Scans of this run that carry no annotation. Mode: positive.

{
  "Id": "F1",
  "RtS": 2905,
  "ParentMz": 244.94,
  "data": [[120.88, 52], [147.13, 55], [175.91, 54], [185.90, 56], [187.58, 57], [189.14, 50], [198.99, 54], [213.46, 56], [213.94, 57], [215.93, 54], [222.49, 55], [222.92, 59], [231.44, 51], [239.94, 100]]
}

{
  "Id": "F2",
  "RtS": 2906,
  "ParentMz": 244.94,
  "data": [[63.79, 31], [164.91, 33], [182.94, 31], [183.94, 37], [188.91, 39], [198.14, 71], [204.94, 36], [209.95, 33], [214.45, 43], [218.92, 33], [219.46, 38], [221.93, 31], [230.93, 100], [239.93, 31]]
}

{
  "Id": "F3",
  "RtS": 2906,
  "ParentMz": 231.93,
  "data": [[127.48, 53], [133.97, 46], [138.28, 47], [161.96, 47], [165.43, 48], [174.43, 64], [176.00, 49], [178.95, 45], [190.94, 70], [190.97, 44], [212.92, 100], [213.46, 54], [216.94, 69], [226.88, 46]]
}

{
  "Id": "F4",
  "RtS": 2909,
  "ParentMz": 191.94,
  "data": [[98.46, 44], [121.96, 39], [123.05, 44], [139.46, 43], [145.95, 41], [158.96, 39], [159.00, 41], [160.45, 39], [168.96, 100], [172.97, 45], [177.97, 41], [180.94, 41], [180.97, 53], [184.96, 46]]
}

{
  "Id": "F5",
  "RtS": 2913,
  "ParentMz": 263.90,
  "data": [[195.97, 51], [198.93, 100], [202.93, 63], [203.92, 50], [216.94, 60], [222.96, 53], [223.64, 51], [229.97, 63], [234.42, 51], [234.95, 59], [238.91, 50], [239.92, 52], [240.44, 55], [244.94, 87]]
}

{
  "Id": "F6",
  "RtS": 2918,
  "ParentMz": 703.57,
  "data": [[159.88, 19], [176.54, 29], [184.08, 100], [185.07, 21], [226.88, 19], [587.28, 23], [616.72, 23], [629.73, 25], [637.75, 20], [647.18, 19], [655.28, 19], [660.13, 21], [677.37, 19], [703.57, 18]]
}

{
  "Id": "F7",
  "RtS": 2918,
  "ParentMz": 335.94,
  "data": [[164.37, 54], [202.40, 46], [234.74, 48], [250.88, 46], [272.90, 46], [276.30, 55], [282.92, 67], [283.58, 86], [286.93, 57], [294.92, 100], [295.92, 92], [296.92, 49], [322.89, 45], [330.89, 48]]
}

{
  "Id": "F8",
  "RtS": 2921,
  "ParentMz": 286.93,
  "data": [[111.89, 47], [147.76, 51], [187.17, 40], [215.88, 43], [221.92, 48], [226.64, 46], [232.36, 48], [239.24, 41], [240.23, 40], [244.94, 100], [261.42, 42], [269.44, 44], [270.41, 44], [286.93, 73]]
}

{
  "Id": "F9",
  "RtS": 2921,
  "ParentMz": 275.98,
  "data": [[185.93, 20], [198.93, 49], [200.92, 24], [211.94, 15], [212.92, 24], [213.94, 21], [216.94, 61], [234.95, 100], [235.95, 25], [236.95, 26], [244.92, 15], [247.43, 17], [252.97, 26], [257.97, 34]]
}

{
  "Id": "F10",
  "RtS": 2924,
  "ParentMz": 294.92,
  "data": [[55.07, 59], [198.94, 44], [211.86, 47], [215.95, 50], [220.88, 53], [249.99, 44], [251.91, 45], [254.93, 70], [262.41, 49], [264.92, 46], [269.89, 60], [269.92, 100], [270.91, 61], [283.65, 55]]
}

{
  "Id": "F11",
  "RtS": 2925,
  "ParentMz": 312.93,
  "data": [[223.01, 44], [258.89, 58], [260.91, 40], [269.93, 43], [272.41, 43], [273.90, 44], [275.91, 42], [276.91, 100], [278.90, 39], [292.58, 46], [294.91, 97], [295.92, 63], [311.41, 40], [312.93, 95]]
}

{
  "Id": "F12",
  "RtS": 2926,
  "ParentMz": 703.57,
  "data": [[51.75, 44], [183.58, 50], [184.08, 100], [185.07, 32], [342.19, 37], [575.75, 31], [581.46, 31], [592.68, 38], [593.72, 34], [599.30, 31], [605.01, 56], [626.76, 34], [649.70, 36], [703.57, 87]]
}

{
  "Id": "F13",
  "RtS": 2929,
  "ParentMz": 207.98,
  "data": [[120.96, 50], [140.98, 33], [143.96, 40], [152.95, 34], [156.98, 42], [164.46, 33], [166.96, 63], [174.99, 64], [175.96, 37], [176.46, 36], [184.97, 100], [185.92, 34], [193.97, 40], [205.97, 35]]
}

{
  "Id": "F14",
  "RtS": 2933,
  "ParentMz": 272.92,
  "data": [[177.92, 18], [194.92, 19], [198.93, 48], [209.40, 19], [216.94, 47], [221.42, 22], [232.91, 19], [233.41, 22], [234.95, 100], [239.45, 19], [243.94, 20], [256.42, 18], [257.97, 27], [268.92, 20]]
}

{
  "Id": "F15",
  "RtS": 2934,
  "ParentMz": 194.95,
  "data": [[125.99, 40], [134.94, 45], [138.96, 43], [145.46, 48], [145.96, 49], [156.97, 100], [161.96, 40], [162.98, 45], [169.45, 48], [170.96, 40], [174.65, 42], [174.98, 74], [178.97, 44], [194.97, 62]]
}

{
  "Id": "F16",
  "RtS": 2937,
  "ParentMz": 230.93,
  "data": [[151.90, 36], [164.90, 35], [176.47, 35], [177.41, 35], [182.94, 63], [187.75, 37], [188.06, 37], [194.91, 46], [196.46, 39], [200.94, 100], [202.94, 37], [203.99, 33], [209.59, 37], [214.94, 45]]
}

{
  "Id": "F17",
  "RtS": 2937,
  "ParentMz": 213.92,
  "data": [[110.17, 40], [116.47, 37], [128.99, 37], [133.98, 58], [148.03, 37], [152.95, 59], [172.19, 36], [172.97, 37], [182.91, 37], [190.00, 35], [191.94, 100], [200.53, 38], [202.95, 35], [205.46, 38]]
}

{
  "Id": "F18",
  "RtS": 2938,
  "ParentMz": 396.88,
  "data": [[129.10, 49], [298.90, 54], [299.89, 52], [320.89, 56], [322.88, 50], [330.39, 46], [348.36, 46], [355.88, 71], [366.88, 50], [375.85, 50], [377.90, 100], [383.40, 52], [383.85, 46], [385.38, 53]]
}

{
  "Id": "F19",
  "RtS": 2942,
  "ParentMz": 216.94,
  "data": [[133.96, 36], [164.93, 40], [173.93, 36], [174.93, 39], [174.98, 51], [176.92, 38], [178.46, 37], [182.94, 56], [192.93, 38], [200.95, 100], [202.96, 44], [206.46, 65], [209.95, 55], [210.92, 42]]
}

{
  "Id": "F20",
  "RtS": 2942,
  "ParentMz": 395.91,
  "data": [[269.18, 39], [274.97, 39], [280.36, 39], [290.91, 38], [336.88, 50], [354.87, 70], [355.56, 59], [360.92, 66], [371.26, 39], [372.90, 42], [377.90, 100], [378.85, 47], [378.91, 67], [395.91, 56]]
}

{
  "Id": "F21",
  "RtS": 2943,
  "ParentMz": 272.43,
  "data": [[131.94, 56], [168.92, 50], [182.91, 50], [198.93, 100], [231.42, 50], [233.47, 51], [233.95, 56], [234.95, 85], [236.43, 56], [236.46, 66], [241.46, 52], [254.90, 55], [260.91, 49], [270.92, 52]]
}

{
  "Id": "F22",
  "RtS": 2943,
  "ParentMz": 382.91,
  "data": [[171.04, 51], [273.35, 47], [295.19, 47], [300.87, 47], [320.37, 52], [327.83, 50], [334.87, 100], [341.04, 46], [344.88, 50], [348.36, 49], [352.90, 55], [354.04, 48], [366.88, 51], [382.91, 66]]
}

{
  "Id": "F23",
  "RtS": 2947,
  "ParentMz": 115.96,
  "data": [[52.25, 46], [73.78, 63], [102.50, 100], [110.68, 58]]
}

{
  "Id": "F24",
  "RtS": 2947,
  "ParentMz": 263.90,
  "data": [[45.27, 46], [71.86, 51], [185.90, 46], [198.93, 99], [207.41, 45], [213.42, 44], [222.43, 50], [226.92, 44], [231.42, 44], [240.43, 49], [241.95, 51], [242.92, 46], [244.94, 100], [261.92, 61]]
}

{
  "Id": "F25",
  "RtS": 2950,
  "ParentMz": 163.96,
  "data": [[97.96, 29], [98.96, 32], [106.96, 55], [115.97, 34], [116.47, 37], [124.63, 32], [128.48, 30], [133.98, 100], [134.49, 47], [134.98, 30], [139.98, 46], [142.97, 29], [142.99, 34], [144.00, 44]]
}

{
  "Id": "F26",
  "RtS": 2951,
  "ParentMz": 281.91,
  "data": [[198.43, 44], [215.89, 52], [234.90, 39], [236.92, 55], [246.91, 45], [251.90, 48], [252.91, 45], [260.98, 41], [261.42, 53], [266.97, 42], [268.91, 46], [269.92, 100], [270.43, 52], [276.92, 40]]
}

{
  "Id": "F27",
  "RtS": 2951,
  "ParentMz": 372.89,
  "data": [[61.58, 55], [252.87, 37], [306.45, 35], [306.88, 41], [313.90, 39], [334.87, 43], [336.88, 100], [337.87, 38], [339.87, 33], [346.39, 35], [350.51, 36], [354.89, 78], [355.88, 63], [371.02, 35]]
}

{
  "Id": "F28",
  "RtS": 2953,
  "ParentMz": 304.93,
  "data": [[209.93, 44], [211.40, 46], [220.45, 46], [227.89, 100], [237.89, 83], [238.88, 81], [245.89, 77], [262.92, 78], [263.91, 66], [269.93, 48], [273.11, 48], [281.92, 77], [284.41, 53], [287.49, 47]]
}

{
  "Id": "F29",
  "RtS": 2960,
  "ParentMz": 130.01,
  "data": [[49.94, 55], [88.01, 65], [89.46, 41], [89.49, 28], [97.02, 43], [106.50, 100], [108.24, 32], [109.98, 65], [113.96, 55], [115.50, 58], [116.93, 54], [118.98, 64], [120.51, 60], [130.00, 42]]
}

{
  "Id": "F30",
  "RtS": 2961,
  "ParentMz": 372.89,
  "data": [[199.97, 35], [240.88, 39], [263.32, 34], [304.87, 32], [317.56, 42], [318.86, 35], [319.86, 48], [336.88, 51], [346.85, 34], [347.53, 40], [352.93, 32], [354.89, 100], [364.53, 36], [372.89, 44]]
}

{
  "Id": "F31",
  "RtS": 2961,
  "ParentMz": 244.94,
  "data": [[171.12, 37], [192.92, 36], [194.92, 37], [195.41, 34], [200.95, 46], [210.42, 42], [211.44, 35], [222.06, 41], [230.93, 100], [231.44, 35], [231.95, 37], [233.43, 37], [238.30, 37], [239.94, 34]]
}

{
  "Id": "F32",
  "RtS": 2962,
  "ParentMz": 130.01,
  "data": [[113.96, 73], [120.77, 27], [124.99, 100], [127.01, 96], [130.01, 78], [130.16, 89]]
}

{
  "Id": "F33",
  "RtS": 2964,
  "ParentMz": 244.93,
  "data": [[145.91, 51], [162.11, 50], [162.96, 68], [177.91, 52], [180.44, 58], [195.91, 53], [201.14, 47], [204.93, 50], [216.94, 48], [221.92, 48], [230.93, 82], [231.94, 52], [232.92, 52], [239.94, 100]]
}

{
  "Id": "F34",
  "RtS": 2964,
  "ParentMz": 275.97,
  "data": [[134.94, 28], [180.95, 22], [198.93, 55], [198.96, 24], [199.93, 19], [207.14, 17], [213.92, 22], [216.94, 62], [218.94, 23], [234.95, 100], [235.95, 28], [236.95, 20], [242.92, 21], [252.96, 18]]
}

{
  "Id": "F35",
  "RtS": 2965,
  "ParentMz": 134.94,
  "data": [[61.38, 58], [85.81, 21], [85.94, 52], [97.95, 86], [100.30, 14], [106.27, 49], [106.97, 65], [115.97, 51], [116.93, 100], [118.07, 54], [124.97, 73], [134.94, 70], [134.97, 28], [134.99, 72]]
}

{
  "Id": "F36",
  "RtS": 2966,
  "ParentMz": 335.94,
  "data": [[171.94, 21], [260.92, 30], [261.89, 28], [264.98, 25], [271.43, 21], [272.42, 23], [275.90, 23], [276.91, 100], [278.91, 21], [292.89, 23], [293.90, 24], [294.92, 58], [312.92, 40], [329.21, 22]]
}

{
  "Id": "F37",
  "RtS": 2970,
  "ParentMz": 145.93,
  "data": [[93.11, 21], [103.96, 21], [106.96, 42], [115.97, 46], [116.47, 23], [124.98, 54], [129.92, 22], [130.01, 40], [131.97, 22], [133.94, 22], [133.98, 100], [134.94, 21], [142.98, 23], [143.48, 30]]
}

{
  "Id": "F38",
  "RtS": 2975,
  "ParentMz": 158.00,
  "data": [[89.95, 43], [97.96, 76], [106.96, 60], [106.99, 72], [115.97, 83], [116.47, 44], [124.97, 92], [125.01, 40], [125.48, 44], [125.97, 65], [133.98, 100], [134.48, 75], [135.98, 44], [142.99, 48]]
}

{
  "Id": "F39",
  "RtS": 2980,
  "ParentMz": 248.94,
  "data": [[142.02, 31], [167.92, 36], [172.44, 37], [172.96, 31], [191.94, 100], [194.91, 30], [194.94, 36], [200.94, 42], [202.95, 31], [209.94, 33], [212.91, 31], [223.92, 31], [244.05, 32], [248.95, 31]]
}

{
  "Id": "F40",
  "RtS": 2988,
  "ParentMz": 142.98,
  "data": [[51.46, 49], [75.56, 45], [104.02, 39], [115.97, 42], [122.02, 39], [124.97, 34], [124.98, 54], [126.88, 18], [133.98, 100], [142.98, 66]]
}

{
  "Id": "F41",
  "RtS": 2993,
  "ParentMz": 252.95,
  "data": [[101.35, 36], [136.93, 34], [179.68, 40], [180.69, 34], [181.94, 48], [197.75, 35], [198.93, 51], [213.92, 36], [216.93, 66], [228.95, 34], [231.93, 59], [234.94, 100], [235.95, 35], [252.95, 98]]
}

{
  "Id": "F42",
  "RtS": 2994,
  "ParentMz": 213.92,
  "data": [[98.99, 66], [115.97, 50], [124.97, 50], [125.98, 47], [133.98, 59], [134.48, 64], [142.98, 92], [144.99, 62], [145.99, 45], [154.95, 55], [158.93, 48], [172.96, 100], [182.95, 45], [211.96, 48]]
}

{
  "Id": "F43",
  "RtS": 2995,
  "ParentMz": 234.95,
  "data": [[76.48, 75], [123.60, 64], [134.98, 65], [177.43, 67], [182.95, 64], [185.02, 67], [198.92, 100], [200.92, 90], [201.93, 69], [212.92, 80], [213.92, 75], [223.93, 75], [228.00, 78], [234.95, 96]]
}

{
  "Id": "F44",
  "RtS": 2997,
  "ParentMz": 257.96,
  "data": [[71.78, 26], [113.96, 27], [124.98, 37], [134.00, 30], [136.55, 27], [194.91, 36], [216.93, 39], [219.93, 38], [229.91, 30], [234.93, 41], [234.95, 52], [235.94, 28], [252.95, 100], [253.94, 27]]
}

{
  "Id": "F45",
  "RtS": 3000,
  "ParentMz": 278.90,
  "data": [[56.46, 44], [149.94, 44], [165.90, 43], [180.95, 43], [195.91, 49], [198.98, 43], [202.95, 51], [211.95, 50], [213.92, 100], [224.15, 47], [235.94, 56], [252.97, 49], [254.93, 51], [263.90, 43]]
}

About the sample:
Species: Mus musculus
MS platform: maXis
Material: intestine
Title: Autism MIA mouse model 20140808
